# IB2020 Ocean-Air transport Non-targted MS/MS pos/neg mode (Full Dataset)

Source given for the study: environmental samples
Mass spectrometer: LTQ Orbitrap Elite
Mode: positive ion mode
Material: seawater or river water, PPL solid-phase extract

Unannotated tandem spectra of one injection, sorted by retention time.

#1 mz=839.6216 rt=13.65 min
above 40% of base peak: m/z 839.619
below 10%: m/z 839.758; 839.818

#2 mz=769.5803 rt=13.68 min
above 40% of base peak: m/z 769.578

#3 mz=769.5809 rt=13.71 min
above 40% of base peak: m/z 769.577

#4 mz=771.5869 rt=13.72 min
above 40% of base peak: m/z 771.584
below 10%: m/z 769.577

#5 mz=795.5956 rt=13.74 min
above 40% of base peak: m/z 795.592
below 10%: m/z 795.717; 795.776

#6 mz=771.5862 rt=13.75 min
above 40% of base peak: m/z 771.585
below 10%: m/z 66.044; 96.034; 161.144; 182.848; 185.029; 186.119; 186.133; 291.018; 297.254; 493.228; 500.884; 524.448; 563.139; 570.641; 594.849; 749.548

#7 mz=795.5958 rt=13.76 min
above 40% of base peak: m/z 795.592

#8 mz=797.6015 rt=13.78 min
above 40% of base peak: m/z 796.595; 797.598
below 10%: m/z 796.725; 796.779; 797.727; 797.781

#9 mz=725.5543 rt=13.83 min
above 40% of base peak: m/z 725.551

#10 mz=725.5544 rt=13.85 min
above 40% of base peak: m/z 725.551
below 10%: m/z 725.666; 725.711

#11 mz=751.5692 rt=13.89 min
above 40% of base peak: m/z 751.567
below 10%: m/z 227.200

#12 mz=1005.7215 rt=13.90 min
above 40% of base peak: m/z 1005.718
below 10%: m/z 50.976; 61.079; 65.026; 68.014; 86.948; 125.878; 167.025; 241.300; 283.261; 322.359; 473.891; 572.624; 600.805; 788.814; 920.658; 956.962

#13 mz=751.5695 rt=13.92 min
above 40% of base peak: m/z 751.567

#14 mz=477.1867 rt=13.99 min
above 40% of base peak: m/z 449.163; 472.179
10-40%: m/z 411.128; 431.152; 454.168; 477.182
below 10%: m/z 142.967; 200.997; 327.088; 408.497; 409.107; 413.141; 429.135; 434.139; 436.157; 440.233; 462.152; 467.171

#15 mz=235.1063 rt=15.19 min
above 40% of base peak: m/z 151.038; 235.106
10-40%: m/z 111.053
below 10%: m/z 119.085; 133.102; 135.080; 151.075; 161.096; 175.075; 175.112; 179.107; 189.091; 189.127; 193.086; 207.102; 207.138; 217.086; 217.122
